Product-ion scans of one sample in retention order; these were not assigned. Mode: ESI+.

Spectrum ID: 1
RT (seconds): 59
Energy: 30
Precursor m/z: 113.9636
m/z,rel. int.
52.143,58
60.988,53
63.585,60
69.633,100
69.636,87
71.195,50
97.427,80
//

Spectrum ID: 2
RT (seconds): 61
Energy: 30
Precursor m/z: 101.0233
m/z,rel. int.
56.282,69
57.714,72
57.765,62
60.077,65
71.146,100
85.519,67
//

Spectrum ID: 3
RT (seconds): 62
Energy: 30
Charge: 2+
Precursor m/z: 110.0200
m/z,rel. int.
52.760,84
58.698,78
64.801,77
128.226,100
130.042,83
//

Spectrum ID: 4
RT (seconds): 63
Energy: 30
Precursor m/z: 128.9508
m/z,rel. int.
53.508,71
69.886,100
77.987,79
88.689,60
119.444,68
//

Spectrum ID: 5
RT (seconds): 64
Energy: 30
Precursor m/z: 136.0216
m/z,rel. int.
58.471,35
61.556,36
69.619,99
94.200,39
97.422,52
97.428,51
108.185,41
130.808,39
136.022,100
//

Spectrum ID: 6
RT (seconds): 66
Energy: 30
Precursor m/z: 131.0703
m/z,rel. int.
60.954,54
70.054,100
86.096,99
111.877,60
125.091,52
//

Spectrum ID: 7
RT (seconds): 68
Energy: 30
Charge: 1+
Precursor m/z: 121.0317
m/z,rel. int.
50.189,66
57.630,65
57.913,77
70.080,100
97.426,99
//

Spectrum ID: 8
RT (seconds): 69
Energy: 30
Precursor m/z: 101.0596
m/z,rel. int.
63.729,100
//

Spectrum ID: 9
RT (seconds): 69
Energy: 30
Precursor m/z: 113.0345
m/z,rel. int.
70.468,100
99.175,61
//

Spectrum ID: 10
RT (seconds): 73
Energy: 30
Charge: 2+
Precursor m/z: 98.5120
m/z,rel. int.
53.039,5
55.055,16
56.943,8
57.034,8
57.935,11
69.034,12
69.442,6
70.066,21
71.050,11
72.938,23
79.055,25
81.070,100
87.004,13
90.948,12
113.964,10
115.965,5
116.994,11
131.974,5
//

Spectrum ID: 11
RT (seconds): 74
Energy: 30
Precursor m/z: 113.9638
m/z,rel. int.
57.103,50
70.274,100
97.423,73
//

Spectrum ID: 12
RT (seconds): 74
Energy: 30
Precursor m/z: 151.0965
m/z,rel. int.
56.050,65
57.054,39
59.074,33
79.055,27
84.081,30
89.060,100
93.070,29
105.056,53
107.086,50
109.065,28
109.133,28
128.987,34
134.036,51
//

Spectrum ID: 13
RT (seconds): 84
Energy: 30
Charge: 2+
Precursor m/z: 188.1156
m/z,rel. int.
69.071,22
72.081,13
84.081,100
86.097,52
88.022,9
88.039,52
110.024,23
113.108,13
118.086,15
129.102,20
130.086,94
132.102,8
141.102,40
142.123,23
143.118,20
147.113,63
166.086,24
201.124,10
//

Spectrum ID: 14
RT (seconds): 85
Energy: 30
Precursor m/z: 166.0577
m/z,rel. int.
103.054,4
120.081,100
121.084,4
124.047,2
131.049,3
//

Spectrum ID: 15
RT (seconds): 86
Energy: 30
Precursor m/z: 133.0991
m/z,rel. int.
63.001,3
69.028,10
70.074,14
86.097,26
87.100,100
115.110,3
//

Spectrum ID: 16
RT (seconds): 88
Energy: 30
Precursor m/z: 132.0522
m/z,rel. int.
54.053,5
69.070,11
86.097,100
87.070,5
//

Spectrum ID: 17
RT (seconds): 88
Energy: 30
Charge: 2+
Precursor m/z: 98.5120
m/z,rel. int.
55.055,22
57.935,17
69.034,37
69.827,10
70.066,26
71.013,9
71.050,14
72.938,12
79.055,24
81.034,8
81.070,100
87.004,18
88.004,8
97.010,7
113.964,18
115.964,8
116.995,7
131.974,8
//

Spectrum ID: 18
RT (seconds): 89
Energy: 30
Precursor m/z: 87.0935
m/z,rel. int.
54.006,2
56.050,4
57.054,4
57.058,11
58.061,19
58.066,3
59.069,6
68.058,3
69.070,7
70.074,100
//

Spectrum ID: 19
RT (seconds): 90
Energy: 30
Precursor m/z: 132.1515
m/z,rel. int.
58.137,5
60.511,5
69.071,13
71.191,5
77.783,5
86.097,100
121.158,5
//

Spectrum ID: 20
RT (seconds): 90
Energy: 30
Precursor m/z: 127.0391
m/z,rel. int.
51.193,33
59.817,33
64.353,37
69.211,100
97.422,63
//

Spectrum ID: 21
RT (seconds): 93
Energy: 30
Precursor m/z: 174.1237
m/z,rel. int.
57.045,14
71.061,19
72.081,65
86.060,5
86.097,4
87.044,24
104.071,11
118.065,3
118.086,44
125.071,4
128.071,7
129.102,44
132.081,13
143.082,5
156.066,6
157.098,4
159.105,3
174.125,100
//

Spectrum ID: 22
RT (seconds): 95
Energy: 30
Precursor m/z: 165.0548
m/z,rel. int.
103.054,4
120.081,100
123.044,4
131.049,3
//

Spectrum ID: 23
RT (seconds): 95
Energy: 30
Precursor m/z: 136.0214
m/z,rel. int.
59.688,41
62.314,40
65.178,44
69.632,41
69.636,100
71.232,43
75.481,39
97.422,46
109.347,40
114.845,41
119.558,42
136.022,79
//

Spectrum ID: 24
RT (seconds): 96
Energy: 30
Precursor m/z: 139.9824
m/z,rel. int.
107.023,20
116.966,100
139.982,63
//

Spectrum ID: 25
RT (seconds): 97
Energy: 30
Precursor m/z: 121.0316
m/z,rel. int.
51.543,68
51.837,65
59.818,65
65.846,63
70.960,100
//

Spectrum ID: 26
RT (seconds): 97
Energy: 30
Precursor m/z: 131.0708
m/z,rel. int.
68.942,3
86.097,100
//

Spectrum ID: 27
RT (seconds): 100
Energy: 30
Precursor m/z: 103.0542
m/z,rel. int.
57.807,39
68.428,36
68.889,87
68.892,100
97.422,51
//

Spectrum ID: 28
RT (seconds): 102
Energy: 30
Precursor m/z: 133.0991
m/z,rel. int.
50.749,14
53.663,16
54.572,14
54.677,14
58.654,15
69.695,14
70.474,13
72.831,15
73.677,15
78.268,14
86.097,17
87.100,100
97.425,18
//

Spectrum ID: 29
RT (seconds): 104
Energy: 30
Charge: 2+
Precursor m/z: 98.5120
m/z,rel. int.
53.039,15
55.055,21
56.943,12
57.935,15
68.600,20
70.066,41
71.050,15
72.938,25
79.055,24
80.050,11
81.034,10
81.070,100
87.004,37
88.004,14
90.948,10
113.964,15
115.964,10
131.974,15
//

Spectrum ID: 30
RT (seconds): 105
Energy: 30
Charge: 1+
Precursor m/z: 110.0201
m/z,rel. int.
59.357,94
76.079,91
76.094,94
82.731,88
95.637,100
//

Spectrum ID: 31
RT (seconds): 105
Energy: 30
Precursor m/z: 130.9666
m/z,rel. int.
50.056,25
54.000,28
71.042,26
86.097,100
90.040,24
//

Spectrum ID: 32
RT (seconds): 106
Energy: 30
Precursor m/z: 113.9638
m/z,rel. int.
50.188,47
52.176,48
57.863,48
69.981,100
71.382,46
//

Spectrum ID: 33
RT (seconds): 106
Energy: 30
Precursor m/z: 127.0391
m/z,rel. int.
51.542,72
60.903,76
67.574,69
70.849,75
71.056,100
//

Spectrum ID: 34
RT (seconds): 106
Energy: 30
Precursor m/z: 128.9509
m/z,rel. int.
61.603,100
62.737,88
75.339,96
88.973,98
118.965,95
//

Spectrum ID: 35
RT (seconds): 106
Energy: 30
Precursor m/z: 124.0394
m/z,rel. int.
62.981,44
67.114,40
69.527,100
95.729,40
97.425,85
104.836,44
//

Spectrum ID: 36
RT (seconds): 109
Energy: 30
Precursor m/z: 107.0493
m/z,rel. int.
51.587,81
53.255,80
63.244,100
70.599,84
75.692,80
98.027,81
//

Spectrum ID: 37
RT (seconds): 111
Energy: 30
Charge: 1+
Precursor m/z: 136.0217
m/z,rel. int.
53.164,41
57.716,45
57.876,49
59.084,53
133.938,50
136.021,100
//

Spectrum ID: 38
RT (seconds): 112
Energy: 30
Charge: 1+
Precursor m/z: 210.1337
m/z,rel. int.
70.066,43
84.081,51
87.044,79
121.065,100
135.037,42
164.071,95
164.107,89
205.926,46
//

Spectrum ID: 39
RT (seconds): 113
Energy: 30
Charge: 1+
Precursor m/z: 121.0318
m/z,rel. int.
66.523,100
73.604,90
84.126,100
98.249,93
//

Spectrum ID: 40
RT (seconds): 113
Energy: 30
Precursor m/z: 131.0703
m/z,rel. int.
56.756,27
56.958,21
65.467,24
68.845,100
69.034,21
86.097,34
97.425,57
114.282,25
//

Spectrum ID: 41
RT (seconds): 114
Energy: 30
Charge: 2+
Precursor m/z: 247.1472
m/z,rel. int.
84.081,30
85.029,38
86.060,18
86.097,100
88.039,24
115.063,13
116.071,16
129.102,19
130.087,19
132.102,32
147.113,25
166.086,13
184.133,19
201.123,35
205.126,14
212.092,15
230.138,19
260.196,13
//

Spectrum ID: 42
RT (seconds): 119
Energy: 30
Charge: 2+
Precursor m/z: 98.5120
m/z,rel. int.
53.039,9
55.055,14
56.943,8
57.935,15
69.034,10
69.827,8
70.066,19
71.050,15
72.938,21
79.055,26
81.070,100
87.004,25
88.004,13
90.948,10
97.009,8
113.964,24
116.965,6
131.974,16
//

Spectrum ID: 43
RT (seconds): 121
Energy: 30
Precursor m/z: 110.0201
m/z,rel. int.
62.298,100
73.229,94
86.815,91
//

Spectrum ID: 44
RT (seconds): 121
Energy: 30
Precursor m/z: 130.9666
m/z,rel. int.
59.440,96
74.141,100
99.158,99
//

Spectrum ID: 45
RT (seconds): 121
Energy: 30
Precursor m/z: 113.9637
m/z,rel. int.
66.369,94
73.799,89
84.383,100
//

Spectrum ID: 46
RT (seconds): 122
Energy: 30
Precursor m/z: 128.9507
m/z,rel. int.
61.198,100
106.920,82
113.695,93
//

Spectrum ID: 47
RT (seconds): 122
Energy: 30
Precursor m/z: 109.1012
m/z,rel. int.
68.694,100
68.697,62
84.231,29
85.727,31
89.285,33
93.477,33
97.424,77
//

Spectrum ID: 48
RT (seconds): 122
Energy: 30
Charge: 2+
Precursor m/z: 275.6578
m/z,rel. int.
69.034,20
84.081,99
85.029,78
86.097,100
97.028,21
127.039,22
128.107,26
129.102,23
130.086,19
131.118,19
143.118,45
147.113,18
171.113,16
215.637,31
233.637,64
257.159,18
258.146,25
388.254,26
//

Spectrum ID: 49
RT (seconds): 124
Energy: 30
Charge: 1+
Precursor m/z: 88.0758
m/z,rel. int.
70.066,1
88.076,100
//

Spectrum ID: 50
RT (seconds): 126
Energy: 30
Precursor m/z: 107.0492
m/z,rel. int.
54.733,84
63.250,100
70.603,100
76.365,84
85.971,90
86.529,83
92.481,85
//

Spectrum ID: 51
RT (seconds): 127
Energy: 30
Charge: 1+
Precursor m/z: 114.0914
m/z,rel. int.
55.019,87
60.262,90
62.686,88
68.744,100
76.365,96
108.369,92
//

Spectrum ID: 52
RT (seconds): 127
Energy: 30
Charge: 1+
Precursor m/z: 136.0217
m/z,rel. int.
69.906,54
100.957,29
116.119,27
136.022,100
//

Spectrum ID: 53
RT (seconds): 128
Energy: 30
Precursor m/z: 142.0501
m/z,rel. int.
55.958,8
56.943,24
72.937,55
90.948,28
108.958,11
113.964,100
131.974,63
142.051,58
//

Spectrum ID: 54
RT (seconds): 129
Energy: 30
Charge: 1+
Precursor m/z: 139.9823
m/z,rel. int.
51.199,11
51.339,11
64.347,12
66.193,11
68.737,47
95.086,12
97.426,25
108.637,11
116.966,100
139.982,60
//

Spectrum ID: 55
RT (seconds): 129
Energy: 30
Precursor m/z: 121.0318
m/z,rel. int.
66.342,53
70.279,100
72.569,57
97.425,79
99.252,52
//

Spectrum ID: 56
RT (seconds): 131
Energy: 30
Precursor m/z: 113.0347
m/z,rel. int.
71.151,81
73.359,80
74.010,94
97.424,100
//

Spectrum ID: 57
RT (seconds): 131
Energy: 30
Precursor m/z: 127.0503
m/z,rel. int.
69.314,100
69.317,76
75.815,53
84.470,58
97.426,59
112.927,53
123.389,55
123.942,58
//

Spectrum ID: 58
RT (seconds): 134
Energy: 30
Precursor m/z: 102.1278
m/z,rel. int.
66.722,100
//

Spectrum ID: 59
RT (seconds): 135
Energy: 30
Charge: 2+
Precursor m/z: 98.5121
m/z,rel. int.
55.055,14
56.943,7
57.935,16
69.034,8
69.621,8
70.066,15
71.050,9
72.938,26
79.055,16
81.070,100
87.004,29
88.004,12
90.948,9
97.009,16
98.512,6
113.964,28
115.964,7
131.974,17
//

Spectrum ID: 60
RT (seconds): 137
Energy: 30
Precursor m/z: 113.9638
m/z,rel. int.
58.591,81
69.890,93
91.734,82
97.119,100
//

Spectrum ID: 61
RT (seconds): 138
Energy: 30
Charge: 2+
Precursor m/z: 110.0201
m/z,rel. int.
69.081,81
88.950,95
92.250,93
116.033,77
140.045,93
140.707,87
155.515,100
//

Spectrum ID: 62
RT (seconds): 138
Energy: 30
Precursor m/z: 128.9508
m/z,rel. int.
56.449,88
61.280,75
70.602,100
111.632,89
//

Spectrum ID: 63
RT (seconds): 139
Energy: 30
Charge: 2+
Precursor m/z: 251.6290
m/z,rel. int.
59.050,27
69.034,9
81.034,7
85.029,54
86.097,25
97.028,13
98.984,65
110.071,43
117.091,10
127.039,13
128.107,21
156.077,100
191.608,11
209.103,13
209.608,19
227.114,31
228.118,7
340.201,7
//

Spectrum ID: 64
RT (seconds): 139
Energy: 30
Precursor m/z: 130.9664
m/z,rel. int.
51.948,84
64.963,100
//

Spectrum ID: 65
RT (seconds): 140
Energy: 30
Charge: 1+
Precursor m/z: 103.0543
m/z,rel. int.
61.200,56
69.721,100
77.942,46
78.837,52
96.031,49
//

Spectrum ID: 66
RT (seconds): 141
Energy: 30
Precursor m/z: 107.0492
m/z,rel. int.
50.715,68
50.719,72
53.232,65
59.126,62
70.057,100
72.267,77
96.543,72
//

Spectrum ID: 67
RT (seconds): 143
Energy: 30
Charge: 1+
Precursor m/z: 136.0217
m/z,rel. int.
56.115,38
68.007,31
70.237,51
136.022,100
//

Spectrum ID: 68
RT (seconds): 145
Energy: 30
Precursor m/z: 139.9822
m/z,rel. int.
67.747,16
70.961,18
72.619,13
97.424,22
116.966,100
139.982,55
//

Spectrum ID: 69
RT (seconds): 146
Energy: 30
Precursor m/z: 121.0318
m/z,rel. int.
50.160,41
69.560,100
70.788,39
75.446,46
97.423,46
//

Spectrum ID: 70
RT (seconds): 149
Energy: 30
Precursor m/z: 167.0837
m/z,rel. int.
104.058,3
110.035,3
120.081,16
121.084,100
132.052,4
//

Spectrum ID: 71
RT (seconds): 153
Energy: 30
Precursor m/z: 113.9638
m/z,rel. int.
54.492,80
55.020,95
57.559,88
108.280,100
//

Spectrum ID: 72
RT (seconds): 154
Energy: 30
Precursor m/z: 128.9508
m/z,rel. int.
59.963,78
63.931,76
67.099,84
72.024,84
73.962,82
79.925,76
79.930,80
84.898,78
85.056,85
85.929,74
86.049,100
87.060,88
94.106,84
105.080,82
106.925,85
108.071,76
112.867,84
120.969,79
//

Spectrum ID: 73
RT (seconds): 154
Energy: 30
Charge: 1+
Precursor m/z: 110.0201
m/z,rel. int.
50.117,32
65.253,40
68.903,100
69.587,31
96.405,43
97.423,71
103.753,36
106.691,46
//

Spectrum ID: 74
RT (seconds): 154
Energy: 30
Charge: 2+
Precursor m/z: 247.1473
m/z,rel. int.
69.034,24
84.081,58
85.029,73
86.060,21
86.097,100
97.029,19
116.071,20
127.039,38
129.103,26
130.087,46
132.102,37
147.113,53
157.134,21
201.124,43
205.127,33
230.048,24
260.198,29
331.233,29
//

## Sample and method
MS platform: Thermo Scientific Q Exactive Plus
